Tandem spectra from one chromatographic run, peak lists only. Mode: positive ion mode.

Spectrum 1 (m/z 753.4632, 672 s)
[125.138,2]
[184.971,3]
[185.986,2]
[196.116,2]
[198.974,100]
[200.958,3]
[216.983,12]
[301.214,5]
[423.185,5]
[437.186,3]
[439.195,2]
[441.211,2]
[443.217,2]
[461.223,3]
[475.247,5]
[489.251,3]
[497.228,7]
[537.485,12]
[565.527,6]
[615.488,3]
[753.466,56]

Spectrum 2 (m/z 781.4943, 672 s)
[134.109,2]
[195.039,2]
[197.074,3]
[198.938,4]
[198.974,100]
[199.980,4]
[216.981,9]
[268.272,2]
[295.119,3]
[301.207,3]
[307.150,2]
[315.224,2]
[321.106,2]
[423.196,3]
[465.248,3]
[475.242,4]
[476.249,3]
[497.222,2]
[539.264,2]
[565.512,9]
[566.517,5]
[781.495,50]

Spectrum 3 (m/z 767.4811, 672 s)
[109.101,4]
[122.035,3]
[176.994,6]
[184.207,3]
[195.000,4]
[198.974,100]
[205.085,3]
[216.985,10]
[232.944,3]
[277.129,3]
[301.211,5]
[313.150,3]
[313.274,3]
[375.332,3]
[431.329,3]
[452.251,3]
[489.254,10]
[511.245,3]
[512.242,6]
[551.504,10]
[552.520,5]
[767.480,55]

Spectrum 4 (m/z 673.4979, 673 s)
[120.963,7]
[132.018,6]
[195.011,7]
[217.074,6]
[219.174,6]
[253.107,7]
[287.198,6]
[293.211,6]
[433.246,7]
[509.453,11]
[517.409,8]
[551.511,12]
[571.548,6]
[574.517,6]
[605.502,100]
[606.462,9]
[606.513,22]
[607.501,7]
[613.521,7]
[615.516,6]
[627.453,7]
[629.450,6]

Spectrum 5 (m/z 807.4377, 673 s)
[121.067,7]
[123.044,5]
[167.995,6]
[195.002,5]
[198.947,10]
[198.975,77]
[216.988,13]
[217.085,6]
[222.960,6]
[238.971,6]
[239.044,7]
[254.985,6]
[293.138,5]
[299.119,5]
[302.971,7]
[483.208,7]
[489.173,6]
[737.487,8]
[739.315,6]
[739.454,100]
[740.450,66]
[741.453,13]

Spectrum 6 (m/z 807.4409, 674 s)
[123.049,7]
[158.965,6]
[164.926,6]
[198.937,4]
[198.973,100]
[199.983,5]
[216.988,12]
[222.977,4]
[238.968,7]
[273.180,5]
[294.984,4]
[299.261,6]
[301.212,9]
[305.064,4]
[461.235,9]
[483.208,5]
[491.215,5]
[511.219,5]
[541.234,5]
[739.453,94]
[740.459,42]
[741.466,7]

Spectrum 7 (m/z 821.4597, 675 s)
[158.969,9]
[176.010,6]
[198.978,52]
[210.154,5]
[216.985,8]
[256.931,11]
[277.182,6]
[301.176,5]
[301.217,5]
[370.403,5]
[445.231,5]
[487.267,6]
[489.155,6]
[535.129,7]
[538.237,5]
[643.865,5]
[739.458,11]
[740.481,7]
[753.467,100]
[754.468,33]
[755.454,14]
[756.484,6]

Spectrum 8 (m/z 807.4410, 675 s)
[176.995,4]
[178.985,3]
[198.930,5]
[198.975,100]
[216.988,24]
[269.150,3]
[286.221,4]
[301.202,3]
[302.211,4]
[314.099,3]
[331.192,3]
[413.134,3]
[494.280,3]
[523.207,3]
[537.488,7]
[538.491,3]
[736.471,3]
[739.340,6]
[739.446,97]
[740.461,39]
[741.450,14]
[741.499,5]

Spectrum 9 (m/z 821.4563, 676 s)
[157.027,8]
[176.985,6]
[177.008,6]
[198.977,100]
[214.947,7]
[216.971,6]
[256.923,8]
[258.921,12]
[265.108,6]
[287.100,8]
[335.115,8]
[341.307,8]
[394.234,6]
[430.267,7]
[475.244,10]
[497.230,6]
[739.471,10]
[753.470,74]
[754.466,32]
[755.446,15]
[755.493,12]
[821.465,8]

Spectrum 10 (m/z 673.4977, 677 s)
[120.970,12]
[123.042,6]
[163.986,6]
[164.014,6]
[175.034,6]
[207.106,6]
[209.121,5]
[222.088,5]
[235.130,5]
[279.138,6]
[296.296,5]
[315.223,8]
[401.366,6]
[551.493,13]
[553.514,5]
[573.480,6]
[605.392,6]
[605.510,100]
[606.513,41]
[607.512,10]
[630.428,5]
[671.433,5]

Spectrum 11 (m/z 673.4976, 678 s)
[164.011,3]
[185.020,3]
[195.177,3]
[233.161,3]
[237.117,3]
[287.116,5]
[287.192,3]
[301.037,3]
[329.235,5]
[349.132,2]
[417.337,3]
[507.229,3]
[573.494,3]
[587.532,3]
[605.035,3]
[605.367,4]
[605.421,6]
[605.510,100]
[606.513,50]
[607.515,10]
[671.383,7]
[671.522,3]

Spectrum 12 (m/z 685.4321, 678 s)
[113.065,5]
[138.070,5]
[149.134,7]
[164.008,5]
[179.065,4]
[197.073,5]
[209.078,4]
[219.102,6]
[237.110,5]
[291.099,4]
[321.025,4]
[323.144,4]
[368.100,4]
[481.117,5]
[517.463,4]
[579.288,4]
[629.436,4]
[685.436,100]

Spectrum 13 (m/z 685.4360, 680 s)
[176.068,4]
[177.055,5]
[235.133,6]
[276.125,5]
[295.153,4]
[349.243,5]
[376.161,5]
[430.265,4]
[445.244,5]
[481.228,5]
[505.314,4]
[510.366,5]
[587.472,9]
[683.300,7]
[685.442,100]

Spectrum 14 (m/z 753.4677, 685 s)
[176.993,4]
[198.974,100]
[199.980,4]
[216.984,12]
[301.208,3]
[313.272,5]
[437.212,4]
[475.246,3]
[489.266,4]
[497.229,4]
[511.233,5]
[537.481,12]
[538.485,5]
[565.512,7]
[693.349,4]
[695.343,4]
[709.379,48]
[710.382,38]
[711.380,46]
[712.384,15]
[713.394,4]
[753.464,68]

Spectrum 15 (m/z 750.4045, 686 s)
[195.005,5]
[198.974,17]
[216.984,3]
[693.351,3]
[709.378,100]
[710.382,45]
[711.379,50]
[712.380,15]
[713.387,3]
[750.400,3]

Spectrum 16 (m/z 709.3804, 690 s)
[209.135,4]
[239.233,4]
[289.142,5]
[313.272,6]
[351.199,6]
[401.216,4]
[450.134,4]
[495.268,21]
[496.271,6]
[505.197,4]
[523.471,17]
[537.316,4]
[537.487,8]
[551.322,6]
[552.354,5]
[605.513,4]
[607.384,10]
[608.395,10]
[609.387,4]
[663.461,8]
[695.342,4]
[709.382,100]

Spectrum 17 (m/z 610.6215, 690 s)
[123.047,3]
[175.069,3]
[197.073,3]
[277.135,3]
[281.295,9]
[282.275,100]
[283.283,9]
[284.264,4]
[284.285,5]
[296.161,3]
[299.267,4]
[299.303,25]
[300.303,4]
[309.164,4]
[309.322,15]
[310.308,80]
[311.311,9]
[323.114,3]
[327.337,20]
[328.348,7]
[556.402,3]
[565.563,8]

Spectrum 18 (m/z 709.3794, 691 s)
[197.040,5]
[223.095,5]
[304.098,4]
[321.238,5]
[359.032,5]
[361.215,6]
[380.352,5]
[439.197,5]
[480.338,5]
[495.263,17]
[496.266,13]
[497.268,5]
[523.464,10]
[524.468,5]
[551.321,15]
[552.328,9]
[607.373,9]
[608.407,7]
[663.451,12]
[693.358,5]
[694.356,9]
[709.381,100]

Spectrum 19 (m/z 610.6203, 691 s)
[137.056,7]
[221.112,7]
[281.285,19]
[282.277,100]
[283.275,19]
[284.281,5]
[289.102,6]
[295.160,5]
[299.302,37]
[300.310,16]
[309.327,20]
[310.261,6]
[310.308,96]
[311.316,15]
[327.331,28]
[328.335,20]
[350.133,5]
[522.251,6]
[545.358,7]
[563.579,7]
[565.553,17]
[566.563,9]

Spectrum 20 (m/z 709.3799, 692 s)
[123.042,10]
[129.094,5]
[129.991,6]
[293.127,6]
[379.127,6]
[443.377,6]
[495.262,12]
[496.265,7]
[523.473,7]
[551.315,9]
[551.350,11]
[552.326,12]
[571.257,5]
[607.381,11]
[608.406,7]
[663.469,6]
[693.340,7]
[694.347,8]
[695.346,6]
[696.342,7]
[707.446,8]
[709.376,100]

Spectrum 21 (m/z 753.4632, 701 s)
[176.988,4]
[198.927,3]
[198.973,100]
[216.983,14]
[301.188,3]
[301.211,4]
[423.194,3]
[437.191,3]
[475.246,7]
[497.224,7]
[498.221,4]
[537.483,10]
[538.487,5]
[565.518,6]
[709.380,66]
[710.307,4]
[710.379,50]
[711.375,51]
[712.381,23]
[713.378,4]
[751.394,3]
[753.467,72]

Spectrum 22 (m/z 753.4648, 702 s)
[95.092,4]
[198.974,100]
[199.979,4]
[216.985,13]
[287.194,3]
[301.202,4]
[313.270,4]
[401.209,2]
[437.199,3]
[475.238,5]
[489.254,3]
[497.217,5]
[498.226,2]
[511.239,3]
[537.483,8]
[565.526,5]
[709.382,47]
[710.385,35]
[711.378,43]
[712.381,17]
[713.387,4]
[753.463,47]

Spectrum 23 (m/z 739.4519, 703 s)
[176.993,3]
[198.975,100]
[199.978,3]
[216.985,13]
[273.174,2]
[285.242,2]
[301.212,3]
[409.172,2]
[461.228,3]
[483.211,5]
[523.458,4]
[524.471,2]
[551.497,2]
[739.452,46]

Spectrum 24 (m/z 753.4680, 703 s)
[176.993,6]
[195.001,3]
[198.975,100]
[199.979,6]
[214.949,3]
[216.985,19]
[287.186,3]
[301.214,5]
[423.198,3]
[437.203,3]
[489.259,3]
[497.237,6]
[537.492,5]
[538.480,3]
[679.421,3]
[709.385,41]
[710.294,3]
[710.387,24]
[711.384,49]
[712.384,22]
[713.391,7]
[753.465,58]

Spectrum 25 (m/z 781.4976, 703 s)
[198.974,100]
[199.979,3]
[211.102,2]
[214.949,4]
[216.986,18]
[271.116,2]
[313.273,2]
[315.230,3]
[327.294,3]
[329.252,3]
[401.209,2]
[423.186,4]
[497.226,3]
[498.230,3]
[517.288,3]
[525.251,2]
[539.271,2]
[565.515,11]
[710.480,3]
[763.508,3]
[781.496,51]

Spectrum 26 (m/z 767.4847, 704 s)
[124.937,3]
[133.109,2]
[176.992,3]
[198.937,3]
[198.974,100]
[199.978,4]
[200.985,3]
[214.941,2]
[216.986,13]
[301.207,5]
[355.174,2]
[395.186,2]
[410.171,2]
[437.199,3]
[483.206,5]
[489.267,2]
[490.263,2]
[511.231,8]
[512.233,2]
[551.499,10]
[693.448,3]
[767.481,51]

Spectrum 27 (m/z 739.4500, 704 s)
[176.995,4]
[198.974,100]
[199.979,2]
[216.985,11]
[273.179,5]
[285.250,2]
[301.209,5]
[409.172,3]
[461.228,4]
[483.204,4]
[523.468,5]
[739.449,48]

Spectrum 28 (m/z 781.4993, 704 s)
[137.041,2]
[198.974,100]
[216.985,17]
[301.214,2]
[329.238,2]
[475.247,5]
[497.223,5]
[503.268,2]
[511.242,3]
[517.288,3]
[526.254,2]
[565.474,2]
[565.520,5]
[566.461,2]
[781.492,57]

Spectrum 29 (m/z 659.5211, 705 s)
[123.044,2]
[269.125,2]
[291.165,3]
[359.200,3]
[389.232,2]
[472.375,2]
[499.382,4]
[537.479,4]
[538.503,5]
[539.442,3]
[539.488,3]
[555.405,4]
[559.467,3]
[573.409,31]
[574.409,12]
[591.495,3]
[613.474,3]
[614.479,3]
[629.477,4]
[631.488,8]
[632.491,4]
[659.518,100]

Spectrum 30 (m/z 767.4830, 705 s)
[123.048,5]
[176.991,11]
[198.974,100]
[211.201,2]
[214.948,4]
[216.989,7]
[226.952,2]
[277.197,2]
[285.238,3]
[307.149,2]
[313.264,5]
[330.246,3]
[437.209,5]
[439.148,3]
[489.263,5]
[511.238,7]
[512.225,3]
[551.441,3]
[551.488,4]
[551.517,5]
[552.497,3]
[767.482,69]

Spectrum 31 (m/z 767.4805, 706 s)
[104.998,2]
[198.974,100]
[199.971,3]
[216.987,12]
[239.999,3]
[285.070,2]
[285.283,2]
[301.214,6]
[305.130,2]
[313.262,3]
[315.221,2]
[326.193,2]
[415.221,3]
[435.188,2]
[489.247,10]
[511.236,7]
[551.465,3]
[551.508,4]
[639.455,2]
[693.437,4]
[765.453,2]
[767.480,58]

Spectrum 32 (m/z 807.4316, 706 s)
[176.991,9]
[186.011,4]
[193.078,4]
[198.973,72]
[199.977,5]
[216.983,4]
[222.997,4]
[223.100,4]
[238.960,5]
[251.093,4]
[270.084,4]
[275.165,4]
[287.192,5]
[301.207,5]
[352.182,4]
[447.189,3]
[461.228,6]
[483.204,6]
[511.238,5]
[739.449,100]
[740.449,38]
[741.448,8]

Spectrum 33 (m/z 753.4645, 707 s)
[176.995,4]
[195.003,3]
[198.974,100]
[199.977,3]
[216.984,11]
[299.251,2]
[423.192,4]
[437.192,2]
[475.242,3]
[497.228,6]
[498.217,3]
[511.243,2]
[537.487,4]
[538.496,4]
[565.511,4]
[619.506,2]
[619.538,3]
[709.372,18]
[710.382,13]
[711.375,19]
[712.392,7]
[753.465,49]

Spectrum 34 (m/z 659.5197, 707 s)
[131.009,6]
[151.023,6]
[216.921,5]
[221.112,8]
[225.129,5]
[235.122,5]
[265.108,5]
[288.137,5]
[317.189,5]
[386.197,5]
[431.311,5]
[453.242,4]
[499.374,8]
[541.474,7]
[559.464,7]
[573.326,6]
[573.411,36]
[574.411,11]
[575.429,5]
[613.473,7]
[631.496,5]
[659.522,100]

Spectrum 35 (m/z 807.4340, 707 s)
[101.074,3]
[170.053,3]
[176.066,4]
[198.974,57]
[199.974,5]
[209.116,3]
[216.986,4]
[223.101,3]
[238.972,5]
[251.127,4]
[303.311,3]
[311.176,3]
[395.170,5]
[421.199,3]
[461.217,3]
[483.210,4]
[511.233,3]
[739.328,3]
[739.448,100]
[740.448,38]
[741.428,6]
[741.468,5]

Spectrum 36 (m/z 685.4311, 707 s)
[133.976,5]
[175.036,5]
[181.123,6]
[197.073,5]
[198.980,6]
[262.948,4]
[265.105,5]
[343.072,5]
[395.165,6]
[415.213,5]
[421.233,4]
[481.359,5]
[510.466,6]
[549.275,4]
[565.520,4]
[587.486,6]
[615.594,5]
[619.524,37]
[620.530,6]
[683.639,5]
[683.864,4]
[685.434,100]

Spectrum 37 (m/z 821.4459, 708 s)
[165.090,8]
[174.933,5]
[198.973,65]
[216.982,13]
[219.190,5]
[233.110,5]
[240.980,5]
[256.932,5]
[266.983,7]
[294.185,6]
[437.205,9]
[447.338,6]
[474.998,5]
[479.377,6]
[511.234,6]
[735.480,6]
[739.447,18]
[753.465,100]
[754.469,26]
[755.453,11]
[756.469,6]
[782.478,5]

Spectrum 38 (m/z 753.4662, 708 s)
[176.987,3]
[181.081,2]
[198.975,100]
[199.980,2]
[214.947,3]
[216.984,10]
[257.010,2]
[287.190,2]
[299.263,2]
[301.206,2]
[475.243,4]
[489.253,2]
[497.217,5]
[537.484,5]
[538.487,5]
[565.517,9]
[619.524,3]
[709.382,22]
[710.384,14]
[711.383,13]
[712.385,8]
[753.466,54]

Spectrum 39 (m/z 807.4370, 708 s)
[197.076,5]
[198.912,3]
[198.973,79]
[216.991,3]
[226.950,3]
[235.141,3]
[246.947,3]
[265.958,3]
[286.945,3]
[300.157,3]
[301.209,5]
[405.298,3]
[417.261,4]
[419.160,3]
[445.386,4]
[489.254,5]
[501.404,3]
[511.259,4]
[537.490,4]
[739.452,100]
[740.449,47]
[741.455,11]

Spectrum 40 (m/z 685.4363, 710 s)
[111.122,9]
[120.972,5]
[151.067,6]
[161.027,5]
[179.074,6]
[183.090,6]
[185.067,6]
[189.047,6]
[190.041,5]
[252.112,5]
[253.124,6]
[253.150,6]
[263.103,5]
[271.042,5]
[287.094,5]
[311.144,9]
[441.182,7]
[517.433,5]
[532.434,6]
[615.273,5]
[619.529,24]
[685.439,100]

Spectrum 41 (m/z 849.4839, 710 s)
[110.072,7]
[153.139,6]
[182.095,7]
[187.039,6]
[198.974,41]
[211.059,8]
[216.986,9]
[385.191,6]
[422.152,8]
[477.181,6]
[491.368,7]
[539.255,7]
[619.519,8]
[724.798,7]
[739.434,11]
[740.478,8]
[741.463,11]
[767.478,7]
[781.504,100]
[782.506,26]
[783.496,11]
[784.441,6]

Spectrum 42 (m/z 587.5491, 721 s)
[159.041,4]
[177.088,5]
[184.057,5]
[191.102,5]
[210.077,5]
[229.065,4]
[237.008,5]
[267.095,6]
[269.096,5]
[284.292,30]
[285.286,6]
[300.275,5]
[357.254,5]
[461.163,5]
[571.441,6]
[584.553,5]
[585.575,8]
[587.546,100]

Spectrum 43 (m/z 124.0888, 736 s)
[108.070,5]
[108.084,7]
[116.967,5]
[121.094,7]
[122.096,15]
[124.088,100]

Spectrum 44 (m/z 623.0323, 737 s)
[269.937,5]
[289.943,6]
[291.935,6]
[309.947,6]
[329.957,7]
[331.954,8]
[351.961,9]
[393.968,26]
[395.964,8]
[413.975,16]
[415.971,15]
[455.987,23]
[457.986,10]
[475.992,21]
[476.999,5]
[477.990,35]
[478.987,6]
[540.005,100]
[541.004,8]
[558.016,31]
[559.021,6]
[623.032,99]

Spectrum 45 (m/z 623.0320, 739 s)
[125.994,5]
[269.934,6]
[289.935,6]
[291.935,8]
[331.958,9]
[332.932,4]
[333.953,5]
[351.958,15]
[353.955,6]
[393.970,24]
[395.963,6]
[413.976,22]
[415.972,18]
[455.984,19]
[457.983,6]
[475.992,21]
[477.989,34]
[478.982,6]
[540.005,86]
[541.009,8]
[558.017,34]
[623.031,100]

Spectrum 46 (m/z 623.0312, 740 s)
[267.943,5]
[287.949,5]
[289.943,10]
[290.926,6]
[291.940,5]
[309.947,4]
[311.946,5]
[329.957,7]
[331.950,13]
[351.960,7]
[352.945,5]
[393.970,19]
[413.975,15]
[415.968,9]
[455.984,20]
[457.985,7]
[475.993,26]
[477.990,38]
[540.005,100]
[541.003,10]
[558.015,29]
[623.032,94]

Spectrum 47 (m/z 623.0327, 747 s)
[274.931,5]
[289.942,9]
[291.936,4]
[329.957,5]
[331.951,13]
[351.959,10]
[353.953,6]
[373.960,5]
[393.968,24]
[395.966,5]
[413.978,14]
[415.969,13]
[455.985,21]
[457.985,7]
[475.993,24]
[477.987,46]
[478.984,6]
[540.006,100]
[541.007,10]
[558.017,32]
[559.020,4]
[623.032,79]

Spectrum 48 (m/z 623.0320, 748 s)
[287.946,4]
[289.942,8]
[290.928,5]
[291.938,4]
[311.948,4]
[329.957,6]
[331.953,11]
[351.959,9]
[353.954,5]
[373.965,5]
[393.967,26]
[395.963,4]
[413.976,16]
[415.972,12]
[455.986,19]
[457.981,8]
[475.993,23]
[477.988,40]
[540.005,100]
[541.008,11]
[558.016,35]
[623.032,80]

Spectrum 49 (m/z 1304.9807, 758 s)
[582.013,12]
[583.013,2]
[602.023,6]
[619.944,2]
[637.950,6]
[639.949,2]
[643.936,2]
[661.958,2]
[663.932,4]
[681.959,11]
[683.952,33]
[684.953,3]
[685.950,12]
[686.942,2]
[701.963,100]
[702.964,14]
[703.958,41]
[704.971,6]
[711.956,15]
[712.953,4]
[713.959,4]

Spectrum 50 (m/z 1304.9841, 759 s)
[282.881,2]
[560.999,2]
[562.008,2]
[582.013,13]
[583.022,3]
[602.021,8]
[622.019,3]
[637.946,4]
[639.947,3]
[663.936,4]
[681.960,14]
[683.952,28]
[684.949,6]
[685.952,14]
[686.947,3]
[701.962,100]
[702.963,13]
[703.962,44]
[704.965,6]
[711.958,15]
[712.954,3]
[713.958,5]

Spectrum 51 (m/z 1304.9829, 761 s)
[266.906,3]
[282.883,3]
[540.988,3]
[560.986,4]
[582.021,17]
[602.022,13]
[619.937,3]
[637.952,4]
[663.944,5]
[665.958,3]
[681.952,11]
[683.951,40]
[684.951,6]
[685.943,14]
[686.942,6]
[701.961,100]
[702.966,15]
[703.961,49]
[704.970,8]
[711.963,11]
[713.942,6]
[1304.984,4]

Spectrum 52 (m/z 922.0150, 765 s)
[97.106,4]
[149.988,3]
[160.106,3]
[192.015,2]
[195.995,2]
[246.863,4]
[264.935,2]
[266.905,4]
[280.888,9]
[282.882,14]
[289.944,4]
[294.914,3]
[297.106,2]
[301.811,2]
[306.899,3]
[622.031,9]
[705.976,3]
[722.975,4]
[739.984,4]
[789.976,2]
[807.508,3]
[922.015,100]

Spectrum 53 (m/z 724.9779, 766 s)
[180.019,7]
[282.896,7]
[336.792,7]
[582.010,6]
[602.016,6]
[622.030,21]
[634.501,8]
[661.947,6]
[663.930,12]
[679.940,7]
[681.959,18]
[683.835,7]
[683.950,24]
[684.945,13]
[685.972,9]
[701.963,100]
[702.970,26]
[703.962,54]
[704.966,8]
[705.989,6]
[711.962,16]
[712.954,6]

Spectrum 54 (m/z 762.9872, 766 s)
[311.943,15]
[477.986,12]
[502.008,16]
[539.999,19]
[540.019,17]
[582.024,12]
[598.012,27]
[602.023,43]
[611.943,12]
[622.030,14]
[637.979,16]
[675.969,23]
[677.957,80]
[691.967,12]
[693.992,13]
[695.980,100]
[696.979,19]
[705.984,14]
[721.952,76]
[722.957,18]
[739.967,75]
[740.960,16]

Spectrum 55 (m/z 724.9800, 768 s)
[122.975,7]
[246.863,8]
[304.997,7]
[555.036,8]
[602.026,15]
[622.025,24]
[634.768,7]
[639.943,10]
[662.570,7]
[681.955,23]
[683.947,41]
[685.950,13]
[693.945,7]
[701.898,10]
[701.965,100]
[702.969,34]
[703.890,10]
[703.955,41]
[704.961,13]
[705.967,8]
[711.959,13]
[713.961,9]

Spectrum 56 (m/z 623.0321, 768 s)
[289.943,9]
[290.927,4]
[291.938,4]
[329.957,5]
[331.952,10]
[333.946,4]
[351.958,10]
[353.956,4]
[393.969,23]
[395.962,4]
[413.975,15]
[415.971,12]
[455.986,19]
[457.982,8]
[475.993,22]
[477.988,43]
[478.987,5]
[540.005,100]
[541.010,12]
[558.018,34]
[559.020,6]
[623.032,93]

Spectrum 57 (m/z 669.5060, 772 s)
[415.959,2]
[493.710,3]
[519.998,3]
[522.645,3]
[533.618,2]
[540.010,10]
[557.997,3]
[598.828,3]
[602.013,11]
[608.034,2]
[618.966,3]
[621.928,5]
[622.029,100]
[623.033,13]
[624.038,4]
[626.860,2]
[638.033,3]
[648.983,3]
[649.979,2]
[652.979,3]
[657.504,4]

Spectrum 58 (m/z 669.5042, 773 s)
[149.951,3]
[183.024,3]
[248.792,4]
[250.940,4]
[264.868,4]
[307.956,4]
[330.807,3]
[370.931,4]
[391.974,3]
[413.961,4]
[415.967,3]
[435.867,3]
[439.286,3]
[455.977,5]
[476.759,4]
[519.985,3]
[540.007,16]
[602.021,24]
[621.961,8]
[622.028,100]
[623.033,22]
[624.027,4]

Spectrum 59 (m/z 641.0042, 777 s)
[240.047,15]
[294.887,17]
[391.210,15]
[459.968,16]
[479.986,14]
[513.818,18]
[521.996,17]
[540.012,22]
[562.012,20]
[602.025,100]
[603.031,48]
[619.967,17]
[622.030,44]
[637.985,18]
[641.000,17]

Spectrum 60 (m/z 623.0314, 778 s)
[269.935,5]
[287.946,6]
[289.942,7]
[329.958,5]
[331.952,12]
[333.947,5]
[351.959,10]
[353.953,5]
[373.962,5]
[393.969,29]
[395.965,5]
[413.975,14]
[415.970,15]
[455.985,20]
[457.982,6]
[475.991,25]
[477.988,42]
[478.986,6]
[540.005,100]
[541.008,12]
[558.016,36]
[623.032,94]

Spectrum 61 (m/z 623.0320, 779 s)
[269.936,4]
[287.946,4]
[289.942,7]
[290.926,4]
[329.957,4]
[331.952,10]
[351.958,10]
[353.954,5]
[373.962,5]
[393.969,21]
[413.975,16]
[415.970,13]
[455.985,20]
[457.983,7]
[475.991,20]
[477.987,39]
[478.985,5]
[540.005,100]
[541.007,13]
[558.015,34]
[559.018,5]
[623.031,91]

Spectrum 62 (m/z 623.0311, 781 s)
[269.936,5]
[287.946,5]
[289.943,5]
[290.929,4]
[291.936,5]
[331.952,12]
[351.959,8]
[353.955,5]
[373.963,5]
[393.968,20]
[395.967,4]
[413.975,13]
[415.971,12]
[455.986,20]
[457.980,8]
[475.993,21]
[477.989,36]
[478.987,4]
[540.004,100]
[541.008,12]
[558.016,33]
[623.031,95]

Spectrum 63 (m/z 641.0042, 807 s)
[313.183,10]
[453.997,9]
[455.993,14]
[494.958,7]
[517.998,8]
[540.004,16]
[542.017,7]
[582.013,10]
[602.020,100]
[603.029,14]
[622.036,10]

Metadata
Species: Bacillus subtilis
MS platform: maXis
Strain: EA-CB0015
Genotype: morphotype S
Dataset: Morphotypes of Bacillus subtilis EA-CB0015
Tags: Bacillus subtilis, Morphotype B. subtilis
